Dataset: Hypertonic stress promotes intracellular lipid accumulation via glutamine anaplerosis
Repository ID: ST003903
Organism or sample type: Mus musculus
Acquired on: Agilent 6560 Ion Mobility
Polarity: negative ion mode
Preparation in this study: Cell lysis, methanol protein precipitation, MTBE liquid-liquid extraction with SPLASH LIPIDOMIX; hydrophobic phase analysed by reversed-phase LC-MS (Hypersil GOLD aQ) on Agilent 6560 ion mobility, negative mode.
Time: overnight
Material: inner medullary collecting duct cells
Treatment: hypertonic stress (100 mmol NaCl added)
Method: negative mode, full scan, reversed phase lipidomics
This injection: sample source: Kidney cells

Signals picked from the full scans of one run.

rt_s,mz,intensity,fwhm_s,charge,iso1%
574,666.5113,1.1e4,22,-,-
574,599.0270,1.1e4,323,-,-
574,541.0252,1.1e4,234,-,-
574,725.0392,1.1e4,315,-,-
574,371.0122,1.0e4,22,-,-
574,505.2622,1.0e4,9,-,-
574,567.4987,1.0e4,8,-,-
574,719.0400,1.0e4,243,-,-
574,689.0375,1.0e4,152,-,-
574,571.0276,1.0e4,255,-,-
574,741.0403,9.8e3,320,-,-
574,447.2221,9.7e3,9,-,-
574,573.0274,9.7e3,263,-,-
574,287.1167,9.6e3,10,-,-
574,881.0538,9.5e3,230,-,-
574,199.0005,9.5e3,91,-,-
574,823.0476,9.3e3,318,-,-
574,771.0442,9.3e3,323,-,-
574,795.0457,9.3e3,319,-,-
574,869.0514,9.1e3,240,-,-
574,803.0464,8.9e3,259,-,-
574,847.0511,8.9e3,319,-,-
574,317.1596,8.8e3,24,-,-
574,915.0560,8.5e3,302,-,-
574,855.0507,8.4e3,287,-,-
574,875.0528,8.3e3,318,-,-
574,257.1384,7.9e3,30,-,-
575,605.0302,1.2e4,217,-,-
575,901.5427,1.2e4,10,-,-
575,577.0269,1.1e4,323,-,-
575,723.0392,1.1e4,294,-,-
575,463.0173,1.1e4,269,-,-
575,703.0394,1.1e4,317,-,-
575,403.1968,1.1e4,10,-,-
575,639.0344,1.0e4,324,-,-
575,517.0203,1.0e4,265,-,-
575,677.0341,1.0e4,324,-,-
575,659.0335,1.0e4,325,-,-
575,653.0348,1.0e4,225,-,-
575,791.0443,1.0e4,237,-,-
575,769.0439,9.8e3,321,-,-
575,711.0380,9.6e3,164,-,-
575,801.0463,9.4e3,204,-,-
575,781.0455,9.3e3,263,-,-
575,903.0551,9.3e3,189,-,-
575,849.0513,9.2e3,318,-,-
575,817.0487,8.9e3,282,-,-
575,851.0507,8.8e3,240,-,-
575,827.0486,8.7e3,314,-,-
575,879.0535,8.6e3,319,-,-
575,867.0524,8.6e3,317,-,-
575,863.0527,8.5e3,319,-,-
575,933.0576,8.1e3,324,-,-
575,935.0578,8.0e3,320,-,-
576,431.0137,1.2e4,181,-,-
576,707.0386,1.1e4,268,-,-
576,641.0329,1.0e4,237,-,-
576,805.0460,9.4e3,320,-,-
576,745.0403,9.3e3,320,-,-
576,777.0438,9.2e3,91,-,-
576,845.0512,9.0e3,117,-,-
576,811.0477,8.9e3,325,-,-
576,937.0578,8.6e3,291,-,-
576,893.0551,8.5e3,316,-,-
576,913.0567,8.1e3,318,-,-
576,959.0603,8.0e3,240,-,-
577,611.0299,1.2e4,325,-,-
577,425.0137,1.1e4,311,-,-
577,535.0218,1.0e4,323,-,-
577,721.0403,1.0e4,322,-,-
577,753.0435,9.8e3,118,-,-
577,749.0434,9.4e3,321,-,-
577,853.0508,8.9e3,318,-,-
577,877.0531,8.7e3,252,-,-
577,883.0536,8.6e3,259,-,-
578,601.0291,1.1e4,345,-,-
578,449.0151,1.1e4,62,-,-
578,539.0251,1.0e4,183,-,-
578,715.0396,1.0e4,165,-,-
578,457.0166,1.0e4,111,-,-
578,146.9658,1.0e4,42,-,-
578,343.0074,9.2e3,18,-,-
578,799.0476,9.1e3,322,-,-
578,158.9771,8.6e3,9,-,-
578,843.0506,8.5e3,321,-,-
579,409.0121,1.0e4,47,-,-
579,739.0413,1.0e4,325,-,-
579,589.0297,1.0e4,329,-,-
579,683.0366,1.0e4,324,-,-
580,361.0090,1.1e4,195,-,-
580,513.0214,1.1e4,230,-,-
580,675.0361,1.0e4,325,-,-
580,220.9848,9.9e3,89,-,-
580,214.9949,8.6e3,62,-,-
580,311.0041,8.3e3,18,-,-
581,242.9910,1.3e4,23,-,-
581,299.0028,1.1e4,39,-,-
581,296.9994,1.0e4,10,-,-
582,305.0063,1.1e4,10,-,-
582,274.9991,1.1e4,34,-,-
582,587.0273,1.0e4,77,-,-
583,439.0134,1.2e4,120,-,-
584,239.0588,1.1e4,9,-,-
584,251.0099,8.3e3,15,-,-
585,254.9879,1.1e4,18,-,-
586,808.5350,1.4e4,18,1,56
586,295.0043,9.0e3,23,-,-
587,792.4911,1.6e4,20,-,-
587,327.0026,9.7e3,18,-,-
587,337.0089,9.6e3,16,-,-
588,369.0022,1.3e4,16,-,-
588,244.9962,9.2e3,18,-,-
589,276.9974,1.3e4,23,-,-
589,250.9943,9.1e3,15,-,-
589,369.0336,7.9e3,14,-,-
590,754.5018,2.4e4,8,1,56
590,285.0009,1.2e4,145,-,-
590,207.0009,8.1e3,12,-,-
591,834.5496,9.6e3,20,-,-
591,520.3767,9.1e3,5,-,-
591,305.0195,8.4e3,11,-,-
591,270.9988,8.3e3,8,-,-
592,738.5069,1.3e4,7,1,57
592,421.0129,1.2e4,263,-,-
592,264.9957,1.1e4,8,-,-
592,303.0044,9.7e3,12,-,-
594,230.9879,1.0e4,17,-,-
595,369.0076,1.1e4,6,-,-
598,173.0453,9.4e3,9,-,-
599,144.9917,1.8e4,110,-,-
599,820.5687,1.8e4,16,1,53
599,295.0052,8.9e3,6,-,-
604,294.9966,9.4e3,12,-,-
604,271.0025,8.0e3,9,-,-
605,818.5518,1.6e4,13,1,42
606,717.5144,2.0e4,7,1,44
606,273.0153,1.0e4,8,-,-
606,583.0245,1.0e4,4,-,-
606,315.0073,9.6e3,114,-,-
606,337.0270,8.6e3,12,-,-
607,846.5844,2.2e4,19,1,49
607,817.5018,2.1e4,19,1,55
607,259.0010,1.8e4,282,-,-
607,309.0007,1.7e4,272,-,-
607,297.0013,1.0e4,39,-,-
607,793.0454,9.6e3,308,-,-
608,284.9969,1.0e4,11,-,-
608,377.0097,9.8e3,41,-,-
609,355.0145,1.3e4,9,-,-
609,754.5022,1.2e4,12,1,52
609,369.0311,8.9e3,11,-,-
609,212.9996,8.0e3,16,-,-
610,437.0174,1.4e4,329,-,-
610,337.0079,1.1e4,15,-,-
610,459.0170,1.0e4,167,-,-
610,271.0074,8.3e3,6,-,-
610,214.9970,8.3e3,7,-,-
611,767.4866,1.3e4,25,-,-
611,413.0116,1.3e4,90,-,-
611,419.0111,1.1e4,25,-,-
611,292.9988,9.8e3,40,-,-
611,327.0028,8.5e3,17,-,-
611,210.9997,8.4e3,54,-,-
612,283.0002,9.9e3,8,-,-
613,879.5019,1.8e4,9,1,43
613,844.5701,1.4e4,36,-,-
613,273.0092,1.2e4,78,-,-
613,431.0156,1.1e4,21,-,-
613,335.0054,1.1e4,284,-,-
613,266.9996,1.0e4,51,-,-
614,373.0100,1.6e4,325,-,-
614,487.0193,1.3e4,320,-,-
614,867.5176,1.2e4,12,-,-
614,295.0033,1.1e4,55,-,-
614,774.5282,1.0e4,27,-,-
615,645.0310,1.0e4,112,-,-
615,807.0466,1.0e4,318,-,-
615,758.5288,9.4e3,46,-,-
615,271.0028,8.9e3,13,-,-
615,243.1598,8.4e3,19,-,-
616,369.0025,1.3e4,32,-,-
616,419.0140,1.2e4,53,-,-
616,527.0234,1.1e4,232,-,-
616,429.0152,1.1e4,35,-,-
616,733.0413,9.9e3,303,-,-
616,251.0039,8.9e3,53,-,-
617,780.5176,1.8e4,14,1,53
617,339.0070,1.4e4,325,-,-
617,571.0272,9.4e3,71,-,-
617,539.0202,9.1e3,15,-,-
617,889.0542,8.0e3,319,-,-
618,341.0050,1.8e4,316,-,-
618,304.9989,1.1e4,5,-,-
618,180.9906,1.1e4,234,-,-
618,727.0390,9.7e3,325,-,-
618,305.0208,9.7e3,5,-,-
619,405.0145,1.7e4,326,-,-
619,247.0004,1.2e4,294,-,-
619,505.0186,1.2e4,321,-,-
619,521.0218,1.1e4,197,-,-
619,230.9965,9.9e3,10,-,-
619,219.0040,9.2e3,14,-,-
619,265.0091,8.3e3,36,-,-
620,915.5978,2.1e4,8,1,62
620,1191.7691,1.6e4,8,1,77
621,788.5416,1.4e4,65,-,-
621,843.5192,1.4e4,26,1,61
621,750.4840,9.7e3,5,-,-
621,218.9877,9.3e3,14,-,-
621,252.9907,9.3e3,130,-,-
622,333.0092,1.2e4,108,-,-
622,283.0039,1.1e4,65,-,-
623,870.5849,1.3e4,15,-,-
623,381.0093,1.2e4,294,-,-
623,336.9997,1.1e4,10,-,-
623,791.4870,8.4e3,6,-,-
623,921.0568,8.2e3,235,-,-
624,797.5164,9.2e3,18,-,-
624,538.4914,8.7e3,11,-,-
625,359.0030,1.3e4,87,-,-
625,503.0195,1.1e4,177,-,-
625,369.0329,9.4e3,11,-,-
625,170.9876,8.0e3,90,-,-
626,483.0175,1.3e4,242,-,-
626,679.0359,1.0e4,318,-,-
626,521.4929,1.0e4,11,-,-
626,635.0330,1.0e4,262,-,-
626,186.9994,9.8e3,90,-,-
626,327.0027,9.5e3,40,-,-
626,292.9973,9.5e3,13,-,-
627,289.0072,1.3e4,145,-,-
627,264.9907,1.3e4,36,-,-
627,467.0161,1.2e4,323,-,-
627,329.0054,1.1e4,119,-,-
627,591.0294,1.1e4,323,-,-
627,296.9966,9.8e3,7,-,-
627,429.0143,9.3e3,13,-,-
628,355.0131,1.6e4,273,-,-
628,242.9908,1.3e4,42,-,-
628,415.0148,1.3e4,318,-,-
628,529.0240,1.3e4,321,-,-
628,579.0273,1.3e4,266,-,-
628,519.0227,1.3e4,248,-,-
628,385.0106,1.2e4,323,-,-
628,545.0237,1.2e4,233,-,-
628,477.0198,1.1e4,276,-,-
628,411.0133,1.1e4,320,-,-
628,485.0173,1.1e4,323,-,-
628,555.0240,1.1e4,321,-,-
628,663.0323,1.0e4,163,-,-
628,311.0048,8.6e3,69,-,-
628,799.5315,8.0e3,7,-,-
629,236.9975,1.4e4,290,-,-
629,264.9953,1.3e4,28,-,-
629,561.0274,1.2e4,320,-,-
629,509.0223,1.1e4,321,-,-
629,453.0147,1.1e4,256,-,-
629,305.0207,1.0e4,22,-,-
629,587.0271,1.0e4,50,-,-
629,804.5661,8.3e3,44,-,-
630,291.0060,1.7e4,273,-,-
630,431.0131,1.2e4,58,-,-
630,379.0092,1.2e4,96,-,-
630,762.5077,1.2e4,11,-,-
630,445.0160,1.2e4,204,-,-
630,805.4889,1.1e4,34,-,-
630,315.0031,1.0e4,16,-,-
630,794.5493,9.5e3,6,-,-
630,783.5351,8.3e3,12,-,-
632,363.3265,1.6e4,8,-,-
632,919.5536,1.4e4,9,1,52
632,371.0096,1.2e4,121,-,-
632,421.0127,1.2e4,61,-,-
632,754.5019,1.1e4,13,1,53
632,218.9877,1.0e4,35,-,-
632,869.5362,9.3e3,12,-,-
633,276.9963,1.4e4,46,-,-
633,266.9876,1.0e4,8,-,-
633,267.0048,8.0e3,8,-,-
635,241.0074,1.4e4,85,-,-
635,337.0078,1.1e4,34,-,-
636,789.5445,8.3e3,56,-,-
637,369.0030,1.5e4,23,-,-
637,391.0062,1.4e4,173,-,-
637,447.0181,1.3e4,320,-,-
637,569.0259,1.2e4,151,-,-
637,244.9956,1.1e4,16,-,-
637,732.5122,9.4e3,15,-,-
637,731.4870,8.9e3,25,-,-
637,271.0019,8.5e3,8,-,-
638,435.0131,1.3e4,204,-,-
638,738.5071,1.2e4,15,-,-
638,299.0010,1.2e4,36,-,-
638,274.9982,1.1e4,63,-,-
638,297.0017,1.1e4,32,-,-
638,214.9946,9.7e3,51,-,-
638,705.5171,8.1e3,4,-,-
639,734.4809,1.9e4,14,1,42
639,301.0046,1.5e4,91,-,-
639,678.4706,1.2e4,10,-,-
639,283.0001,1.1e4,21,-,-
640,333.0094,1.2e4,46,-,-
640,848.5986,1.0e4,23,-,-
640,315.0068,9.8e3,21,-,-
640,369.0344,8.8e3,12,-,-
640,233.0039,8.4e3,82,-,-
641,321.0078,1.3e4,96,-,-
642,564.4031,2.5e4,10,1,39
642,537.0224,1.2e4,322,-,-
643,917.5384,1.5e4,10,1,57
643,465.0178,1.5e4,330,-,-
643,650.4035,1.2e4,9,-,-
643,303.0042,1.2e4,52,-,-
643,822.5813,1.1e4,40,1,51
643,845.5854,1.1e4,11,-,-
644,345.0088,1.2e4,321,-,-
644,507.0224,1.1e4,106,-,-
644,292.9993,1.0e4,25,-,-
644,680.4141,9.4e3,7,-,-
645,619.0300,1.1e4,325,-,-
645,343.0054,1.1e4,79,-,-
646,369.0078,1.2e4,24,-,-
646,365.0119,1.1e4,171,-,-
646,429.0163,1.1e4,45,-,-
646,821.0477,9.4e3,318,-,-
646,693.4700,8.9e3,15,-,-
646,251.0047,8.2e3,9,-,-
647,351.0074,1.6e4,321,-,-
647,194.9895,1.4e4,179,-,-
647,764.5228,1.1e4,42,-,-
647,409.0102,1.0e4,88,-,-
647,928.5394,1.0e4,30,-,-
648,547.0245,1.2e4,204,-,-
648,317.0043,1.2e4,319,-,-
648,543.0263,1.1e4,130,-,-
648,294.9977,9.9e3,9,-,-
649,269.0017,1.5e4,317,-,-
649,280.9992,1.4e4,86,-,-
649,242.9897,1.2e4,23,-,-
649,284.9984,1.2e4,31,-,-
649,336.9991,1.2e4,14,-,-
649,473.0149,1.2e4,73,-,-
649,347.0081,1.1e4,105,-,-
649,449.0159,1.1e4,71,-,-
649,549.0227,1.1e4,320,-,-
649,244.9982,1.0e4,11,-,-
649,667.0361,9.5e3,109,-,-
649,235.0002,9.4e3,208,-,-
649,243.0042,8.8e3,11,-,-
649,865.0524,8.2e3,29,-,-
650,226.9964,1.6e4,137,-,-
650,204.9908,1.5e4,224,-,-
650,363.0086,1.3e4,157,-,-
650,441.0117,1.1e4,193,-,-
650,403.0122,1.1e4,312,-,-
650,305.0072,1.1e4,14,-,-
651,501.0213,1.2e4,139,-,-
651,231.0041,1.2e4,18,-,-
651,349.0062,1.1e4,85,-,-
651,575.0284,1.0e4,74,-,-
651,270.9978,1.0e4,20,-,-
651,538.4914,8.1e3,18,-,-
652,239.0591,1.2e4,6,-,-
652,176.9980,1.2e4,116,-,-
652,353.0079,1.2e4,190,-,-
652,209.0030,1.2e4,87,-,-
652,216.9912,1.1e4,84,-,-
652,250.9942,1.0e4,10,-,-
652,835.0495,9.6e3,304,-,-
652,809.0469,9.1e3,171,-,-
652,756.5164,9.1e3,11,-,-
652,222.9986,8.9e3,92,-,-
652,228.9908,8.7e3,88,-,-
653,898.5595,1.8e4,8,1,63
653,927.5357,1.8e4,28,-,-
653,286.9986,1.6e4,85,-,-
653,455.0154,1.4e4,324,-,-
653,471.0159,1.2e4,95,-,-
653,583.0287,1.1e4,58,-,-
653,271.0168,8.7e3,23,-,-
653,861.0517,8.3e3,323,-,-
654,162.9825,1.3e4,85,-,-
654,427.0153,1.2e4,216,-,-
654,375.0062,1.1e4,164,-,-
654,417.0158,1.1e4,9,-,-
654,267.0052,1.0e4,22,-,-
654,743.0409,9.9e3,319,-,-
655,754.5020,2.4e4,10,1,45
655,499.0192,1.1e4,119,-,-
655,443.0166,1.1e4,106,-,-
655,603.0298,9.9e3,22,-,-
655,369.0333,8.5e3,6,-,-
656,399.0118,1.2e4,241,-,-
656,901.5427,1.2e4,12,-,-
656,493.0216,1.1e4,226,-,-
656,325.0024,1.1e4,127,-,-
656,585.0275,1.0e4,176,-,-
656,761.0432,1.0e4,322,-,-
657,1173.7590,2.2e4,7,1,79
657,319.0028,1.6e4,279,-,-
